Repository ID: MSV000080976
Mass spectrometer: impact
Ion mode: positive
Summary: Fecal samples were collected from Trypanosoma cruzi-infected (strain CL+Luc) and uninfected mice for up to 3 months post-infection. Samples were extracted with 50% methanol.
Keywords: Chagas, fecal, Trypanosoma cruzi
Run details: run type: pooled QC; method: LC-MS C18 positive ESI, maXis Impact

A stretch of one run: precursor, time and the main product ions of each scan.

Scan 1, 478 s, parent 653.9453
strong (>30%): 117.0958 175.1390 233.1793 331.2145 361.1886 477.2704 627.4246 651.4103
medium (5-30%): 419.2264 593.3500

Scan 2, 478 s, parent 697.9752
strong (>30%): 694.4648 694.9622
medium (5-30%): 99.0850 103.0443 115.0825 117.0950 157.1090 157.1253 175.1384 233.1778

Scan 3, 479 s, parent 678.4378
strong (>30%): 678.4379
medium (5-30%): 117.0965
weak (<5%): 87.0503 99.0853 175.1395 313.2013 389.2498 521.2952 637.3796 649.4374

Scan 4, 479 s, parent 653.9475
strong (>30%): 117.0976 147.0713 175.1361 205.1127 233.1775 419.2355 477.2694 627.4230 627.9202 651.3876

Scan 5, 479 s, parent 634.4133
strong (>30%): 634.4120
weak (<5%): 87.0515 103.0440 117.0952 175.1381 433.2420 491.2867 549.3327 605.9070 632.4160

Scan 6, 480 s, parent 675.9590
strong (>30%): 117.0953 649.4344 672.4504 672.9539
medium (5-30%): 108.0936 131.0740 157.1075 175.1329 313.2003 463.2542

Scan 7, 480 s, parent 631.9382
strong (>30%): 99.0844 103.0436 117.0959 157.1087 175.1365 255.1605 448.3116 491.2860 605.4091 628.4255

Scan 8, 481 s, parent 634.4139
strong (>30%): 634.4119
weak (<5%): 103.0448 117.0968 157.1296 175.1362 375.2029 433.2453 491.2784 606.4146 607.3702

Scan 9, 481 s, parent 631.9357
strong (>30%): 87.0486 103.0452 117.0951 175.1358 375.2019 433.2454 491.2818 605.4103 605.9144 607.3882

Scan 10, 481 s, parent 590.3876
strong (>30%): 554.8766 590.3870
medium (5-30%): 131.0754 554.3772 555.3817
weak (<5%): 117.0957 157.1291 505.3348 532.6876 587.5485

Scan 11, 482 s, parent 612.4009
strong (>30%): 612.3988
medium (5-30%): 117.0958 175.1397 576.3827 583.3970
weak (<5%): 447.2597

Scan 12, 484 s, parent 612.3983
strong (>30%): 612.3986
weak (<5%): 117.0972 175.1396 279.2399 331.2077 389.2130 563.3473 583.3801 583.4144 583.8935

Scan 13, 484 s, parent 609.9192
strong (>30%): 117.0988 175.1363 186.1288 313.2003 389.2196 390.2228 505.3013 552.0293 583.3928 583.8906

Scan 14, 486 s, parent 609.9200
strong (>30%): 117.0607 117.0947 325.2179 326.2136 389.2171 447.2574 505.3081 563.3429 583.3923 583.8956

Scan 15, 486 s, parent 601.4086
strong (>30%): 319.1957 337.2080
medium (5-30%): 320.2013 325.2145 338.2122 355.2178
weak (<5%): 117.0599 133.0934 177.1176 599.4340

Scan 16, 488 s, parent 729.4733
strong (>30%): 729.4715
medium (5-30%): 117.0961 175.1391
weak (<5%): 99.0874 115.0812 186.1276 233.1811 447.2997 449.2390 681.4022

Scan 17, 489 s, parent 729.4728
strong (>30%): 729.4713
medium (5-30%): 117.0950 175.1370
weak (<5%): 157.1095 158.0812 186.1271 233.1789 389.2502 623.3541 681.4083

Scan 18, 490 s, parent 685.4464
strong (>30%): 685.4457
weak (<5%): 103.0444 117.0957 137.1077 147.0720 175.1373 419.2280 593.3528 651.3975 656.4374

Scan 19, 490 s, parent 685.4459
strong (>30%): 685.4451
weak (<5%): 99.0863 117.0963 157.1062 175.1353 361.1863 389.2578 477.2722 593.3553 651.3956

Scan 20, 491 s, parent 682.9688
strong (>30%): 103.0462 117.0977 157.1279 175.1385 186.1272 233.1790 361.1823 371.2417 593.3598 679.4548

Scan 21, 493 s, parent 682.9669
strong (>30%): 117.0981 175.1373 186.1277 233.1792 679.4539 679.9546 680.4587
medium (5-30%): 147.0683 419.2243 681.4632

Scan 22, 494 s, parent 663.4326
strong (>30%): 663.4324
weak (<5%): 117.0972 157.1072 175.1372 313.2039 375.2017 389.2538 433.2457 447.3005 634.4221

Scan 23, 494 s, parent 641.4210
strong (>30%): 641.4205
medium (5-30%): 117.0962
weak (<5%): 175.1009 175.1389 581.3780 612.4066

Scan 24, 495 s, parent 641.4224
strong (>30%): 641.4201
weak (<5%): 87.0504 117.0957 175.1364 447.2929 505.3007 581.3917 612.4197 612.9129 621.3839

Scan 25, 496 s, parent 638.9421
strong (>30%): 117.0966 175.1364 255.1613 447.2569 505.2994 525.1863 612.4167 612.9257 613.4102 635.4327

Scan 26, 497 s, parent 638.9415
strong (>30%): 99.0877 117.0968 175.1374 233.1767 393.0913 505.3137 525.1944 581.2491 612.9214 621.3813

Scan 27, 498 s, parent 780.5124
strong (>30%): 780.5048
medium (5-30%): 117.0967
weak (<5%): 103.0434 137.1126 157.1262 175.1373 186.1307 233.1796 693.9901 725.4314

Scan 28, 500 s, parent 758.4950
strong (>30%): 758.4932
medium (5-30%): 117.0963 175.1378
weak (<5%): 99.0849 103.0433 157.1051 313.1988 389.2552 681.4030 739.4500

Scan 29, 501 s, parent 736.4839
strong (>30%): 736.4780
medium (5-30%): 117.0957 175.1356
weak (<5%): 99.0844 186.1295 233.1801 389.2548 447.2929 463.2540 695.4214

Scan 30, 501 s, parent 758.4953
strong (>30%): 758.4898
medium (5-30%): 117.0972 175.1364 713.9562
weak (<5%): 99.0865 157.1098 186.1295 389.2525 447.2983 681.4125

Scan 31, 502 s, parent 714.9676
strong (>30%): 714.9661
medium (5-30%): 117.0958
weak (<5%): 157.1078 157.1302 175.1370 233.1785 447.2930 477.2731 593.3502 709.4291

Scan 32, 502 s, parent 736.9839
strong (>30%): 736.9798
medium (5-30%): 99.0859 117.0960 157.1090 175.1375 233.1791 389.2560 447.2974
weak (<5%): 505.3367 735.4601

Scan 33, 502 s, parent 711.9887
strong (>30%): 117.0951 175.1360 233.1783 361.1829 419.2335 709.4329 710.4417
medium (5-30%): 99.0857 477.2596 708.4811

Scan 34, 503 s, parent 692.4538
strong (>30%): 692.4531
medium (5-30%): 117.0965
weak (<5%): 175.1379 186.1292 255.1591 313.2044 371.2429 375.2025 433.2441 665.4138

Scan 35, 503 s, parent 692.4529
strong (>30%): 692.4542
medium (5-30%): 117.0968
weak (<5%): 99.0870 103.0438 175.1377 433.2425 447.2897 549.3307 607.3663 665.4075

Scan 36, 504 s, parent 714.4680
strong (>30%): 714.4667
medium (5-30%): 117.0969
weak (<5%): 157.1092 175.1381 233.1777 419.2251 447.2942 505.3322 651.3882 709.4363

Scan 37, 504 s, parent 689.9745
strong (>30%): 115.0808 117.0965 175.1368 331.2119 433.2442 491.2810 549.3279 607.3638 663.4588 663.9597

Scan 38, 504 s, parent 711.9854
strong (>30%): 99.0860 117.0971 157.1083 175.1372 186.1313 708.4788 708.7965 708.9791 709.1283 709.4719

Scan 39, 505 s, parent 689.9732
strong (>30%): 117.0967 133.0910 157.1273 175.1376 313.2014 505.3332 549.3279 663.4535 665.4044 686.4570

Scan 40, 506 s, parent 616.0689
strong (>30%): 612.4184 612.9171 613.4230
medium (5-30%): 117.0979 505.3352 583.3336 583.3977 583.8907 613.9200 616.0706

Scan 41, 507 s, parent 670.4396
strong (>30%): 670.4404
weak (<5%): 117.0977 175.1377 233.1821 313.2017 389.2557 447.2574 505.3129 641.4323 641.9406

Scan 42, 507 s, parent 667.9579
strong (>30%): 157.1256 175.1401 233.1827 389.2459 447.2569 447.2934 641.4350 664.7681 665.1002 665.4368

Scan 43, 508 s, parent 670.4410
strong (>30%): 670.4400
medium (5-30%): 117.0972
weak (<5%): 117.0596 175.1370 186.1269 389.2559 447.2636 563.3401 641.4426 641.9368

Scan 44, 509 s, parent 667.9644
strong (>30%): 117.0975 157.1088 621.3854 641.4370 664.7665 665.0961 665.4365
medium (5-30%): 175.1355 447.2870 563.3337

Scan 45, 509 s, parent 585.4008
strong (>30%): 117.0961 175.1358 389.2537 437.2343 447.2941 505.3365 553.3263 583.3940

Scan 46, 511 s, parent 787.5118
strong (>30%): 787.5151
medium (5-30%): 117.0960 175.1380 186.1292 233.1780
weak (<5%): 115.0815 157.1246 389.2553 623.3621 681.4066

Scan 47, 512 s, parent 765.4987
strong (>30%): 765.5008
medium (5-30%): 117.0964
weak (<5%): 157.1211 175.1367 186.1290 389.2545 463.2560 505.3345 521.2921 753.4686

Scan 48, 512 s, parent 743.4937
strong (>30%): 743.4883
medium (5-30%): 117.0961 175.1360 447.2955
weak (<5%): 87.0510 99.0863 186.1275 389.2509 409.2722 505.3368

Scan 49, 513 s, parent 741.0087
strong (>30%): 117.0961 157.1095 157.1260 175.1384 313.2040 438.2923 447.2919 496.8335 593.3480 737.5042

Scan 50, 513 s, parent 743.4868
strong (>30%): 743.4864
medium (5-30%): 117.0961 175.1373
weak (<5%): 233.1781 389.2522 447.2958 477.2681 563.3769 651.3920 709.4365

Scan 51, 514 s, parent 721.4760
strong (>30%): 721.4745
medium (5-30%): 117.0963 389.2515
weak (<5%): 103.0454 157.1278 175.1372 186.1276 233.1786 549.3288 665.4064

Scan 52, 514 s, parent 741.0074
strong (>30%): 117.0968 175.1366 233.1766 389.2514 447.2965 467.3118 496.3287 505.3352 525.3564 737.5009

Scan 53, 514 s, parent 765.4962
strong (>30%): 765.5007
medium (5-30%): 175.1387 186.1277 233.1781 389.2544
weak (<5%): 117.0947 157.1088 313.2031 695.4253 753.4606

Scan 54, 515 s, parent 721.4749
strong (>30%): 721.4734
medium (5-30%): 117.0956 175.1367
weak (<5%): 186.1294 233.1779 375.2041 389.2545 433.2424 447.2933 665.4078

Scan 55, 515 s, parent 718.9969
strong (>30%): 103.0441 115.0806 117.0953 157.1264 175.1367 233.1782 375.2007 389.2520 665.4066 715.4812

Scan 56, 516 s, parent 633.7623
strong (>30%): 115.0801 117.0952 175.1378 313.2026 389.2558 447.2935 505.3345 563.3737 621.4189 630.7284

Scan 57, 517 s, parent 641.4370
strong (>30%): 641.4360
medium (5-30%): 447.2944 505.3370
weak (<5%): 117.0960 175.1377 233.1774 331.2123 389.2545 563.3770 622.4225

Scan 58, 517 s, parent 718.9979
strong (>30%): 87.0500 103.0451 117.0961 157.1241 175.1370 233.1818 389.2450 549.3294 665.4017 715.4988

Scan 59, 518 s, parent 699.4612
strong (>30%): 699.4608
medium (5-30%): 117.0957 175.1372
weak (<5%): 87.0506 233.1778 389.2534 447.2983 505.3016 621.3809 670.4673

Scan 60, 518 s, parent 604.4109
strong (>30%): 117.0972 175.1372 313.2001 331.2119 389.2612 437.2385 447.2932 495.2860 505.3405 601.3845

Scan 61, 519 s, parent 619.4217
strong (>30%): 117.0976 157.1114 175.1380 331.2126 389.2527 447.2944 455.2812 505.3346 540.0126 619.4157

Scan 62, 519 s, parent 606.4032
strong (>30%): 606.3957
medium (5-30%): 117.0952 233.1784 313.2027 331.2152 389.2475 390.2665 447.2959 505.3396 603.4160

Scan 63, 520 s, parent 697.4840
strong (>30%): 115.0819 117.0963 157.1281 175.1378 389.2159 389.2529 563.3423 670.9592 679.4243 695.9718

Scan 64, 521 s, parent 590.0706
strong (>30%): 117.0958 175.1376 313.2031 389.2559 393.2133 429.2872 447.2940 451.2547 505.3364 567.3394

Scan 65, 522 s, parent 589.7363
strong (>30%): 99.0856 117.0974 133.0900 175.1348 255.1611 389.2513 393.2092 447.2977 505.3379 556.3590

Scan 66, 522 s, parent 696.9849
strong (>30%): 115.0824 117.0574 117.0967 175.1375 186.1286 447.2575 693.4752 693.9814
medium (5-30%): 389.2545 447.2958

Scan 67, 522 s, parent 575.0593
strong (>30%): 117.0968 175.1389 313.2063 331.2164 349.1857 371.2425 389.2520 447.2903 563.3782 573.4022

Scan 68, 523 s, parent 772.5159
strong (>30%): 772.5082
medium (5-30%): 117.0968
weak (<5%): 99.0857 115.0811 175.1366 186.1300 233.1773 389.2534 447.2936 767.4734

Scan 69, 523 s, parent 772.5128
strong (>30%): 772.5090
medium (5-30%): 117.0951 175.1384
weak (<5%): 99.0866 186.1293 389.2545 447.2972 505.3381 651.4044 767.4795

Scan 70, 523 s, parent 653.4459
strong (>30%): 99.0867 117.0962 133.0901 175.1376 233.1800 454.2808 505.3311 595.4014
medium (5-30%): 650.4268 651.4363

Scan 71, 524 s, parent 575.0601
strong (>30%): 87.0513 117.0950 175.1370 349.1882 371.2372 389.2575 407.2210 447.3021 505.3352 573.4326

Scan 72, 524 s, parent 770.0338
strong (>30%): 99.0857 117.0953 157.1258 175.1393 233.1777 389.2532 447.2933 651.3883 709.4346 767.4792

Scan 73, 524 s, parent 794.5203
strong (>30%): 794.5218
medium (5-30%): 117.0955 157.1087 157.1287 175.1379 186.1284 233.1823 447.2963 753.4576
weak (<5%): 115.0812

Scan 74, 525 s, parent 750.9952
strong (>30%): 750.9966
medium (5-30%): 117.0959 175.1366 389.2542 433.2423 447.2957 747.4822 747.8194 748.1594
weak (<5%): 186.1275

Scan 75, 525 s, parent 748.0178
strong (>30%): 744.8467 745.1802 745.5171 745.8505
medium (5-30%): 115.0804 117.0960 157.1261 175.1348 389.2524 746.1831

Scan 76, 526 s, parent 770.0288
strong (>30%): 99.0878 115.0811 117.0962 175.1375 233.1784 389.2517 505.3396 766.5197 767.0206
medium (5-30%): 709.4305

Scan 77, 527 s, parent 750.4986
strong (>30%): 750.4948
medium (5-30%): 117.0959 175.1371 447.2947 747.4837 747.8185 748.1554 748.4857
weak (<5%): 375.2073 711.9604

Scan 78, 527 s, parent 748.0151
strong (>30%): 744.8484 745.1823 745.5157 745.8522
medium (5-30%): 117.0959 175.1363 186.1279 389.2527 549.3325 746.1841

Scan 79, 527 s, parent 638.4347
strong (>30%): 115.0806 117.0965 133.0909 175.1357 177.1163 233.1807 389.2551 447.2981 505.3394 563.3790

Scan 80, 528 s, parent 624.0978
strong (>30%): 622.0303
medium (5-30%): 117.0958 133.0917 157.1262 175.1380 389.2514 447.2955 505.3319 540.0107 563.3771

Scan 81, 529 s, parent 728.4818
strong (>30%): 728.4839
medium (5-30%): 115.0802 117.0959 175.1376 389.2206
weak (<5%): 117.0577 157.1087 233.1777 389.2499 447.2968

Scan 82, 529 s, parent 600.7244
strong (>30%): 600.7175
medium (5-30%): 115.0799 157.1286 175.1361 313.2002 331.2104 363.1644 389.2515 447.2945 505.3324

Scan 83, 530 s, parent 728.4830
strong (>30%): 728.4810
medium (5-30%): 117.0969 505.3269
weak (<5%): 175.1379 186.1277 233.1779 389.2543 447.2590 447.2920 621.3875

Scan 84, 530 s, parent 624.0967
strong (>30%): 622.0300
medium (5-30%): 89.0667 117.0964 133.0917 175.1381 389.2540 447.2937 495.2826 505.3423 621.4120

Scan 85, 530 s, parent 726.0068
strong (>30%): 117.0960 157.1078 157.1264 175.1369 233.1766 389.2562 447.2928 621.4036
medium (5-30%): 87.0510 389.2242

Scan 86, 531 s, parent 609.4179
strong (>30%): 89.0649 117.0957 157.1262 313.2026 331.2118 389.2545 393.2118 447.2964 563.3771 567.3342

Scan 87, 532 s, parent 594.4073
strong (>30%): 117.0941 175.1377 233.1762 349.1925 389.2472 447.2946 505.3325 523.3185 563.3782 581.3532

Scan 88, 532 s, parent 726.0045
strong (>30%): 87.0500 117.0614 117.0970 157.1227 175.1351 389.2536 447.2617 447.2924 505.3364 722.4904

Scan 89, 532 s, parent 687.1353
strong (>30%): 87.0497 115.0804 117.0971 133.0933 157.1286 175.1372 389.2556 447.2900 629.7592
medium (5-30%): 144.0814

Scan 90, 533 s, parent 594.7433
strong (>30%): 117.0950 175.1382 331.2118 349.1881 389.2521 447.2928 505.3333 563.3778 581.3466 592.3861

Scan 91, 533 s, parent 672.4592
strong (>30%): 669.4471 670.4590
medium (5-30%): 117.0965 133.0920 177.1163 233.1789 463.2928 669.1030 669.7687 669.9582

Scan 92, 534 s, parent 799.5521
strong (>30%): 103.0454 117.0960 157.1064 175.1367 233.1760 389.2552 419.2273 709.4307 767.4767 796.5237

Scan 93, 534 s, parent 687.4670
strong (>30%): 99.0854 117.0963 133.0909 157.1298 175.1377 177.1152 447.2948 505.3390 621.4219 629.7570

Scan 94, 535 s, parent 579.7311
strong (>30%): 87.0490 117.0946 133.0903 175.1388 233.1812 299.1438 389.2516 447.2975 505.3345 563.3730

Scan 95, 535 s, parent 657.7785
strong (>30%): 87.0531 115.0805 117.0961 144.0820 157.1270 175.1383 361.2202 447.2904 655.1007 655.4343

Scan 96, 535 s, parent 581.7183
strong (>30%): 299.1415 581.7189
medium (5-30%): 117.0965 133.0907 175.1394 300.1458 305.1628 389.2522 447.2954 454.2906

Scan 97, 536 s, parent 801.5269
strong (>30%): 801.5316
medium (5-30%): 117.0954 157.1093 175.1382 186.1293 447.2938
weak (<5%): 233.1790 389.2556 563.3772 709.4400

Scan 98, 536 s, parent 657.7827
strong (>30%): 99.0869 117.0959 133.0923 233.1754 389.2524 447.2940 563.3793 654.7646 655.4417 655.9395

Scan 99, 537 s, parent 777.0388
strong (>30%): 115.0807 117.0967 157.1281 175.1368 186.1293 233.1802 389.2577 447.2928 505.3400 693.9926

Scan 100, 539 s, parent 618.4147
strong (>30%): 615.4067 615.7394 616.0732
medium (5-30%): 87.0499 89.0660 175.1373 389.2542 447.2971 505.3365 616.4155
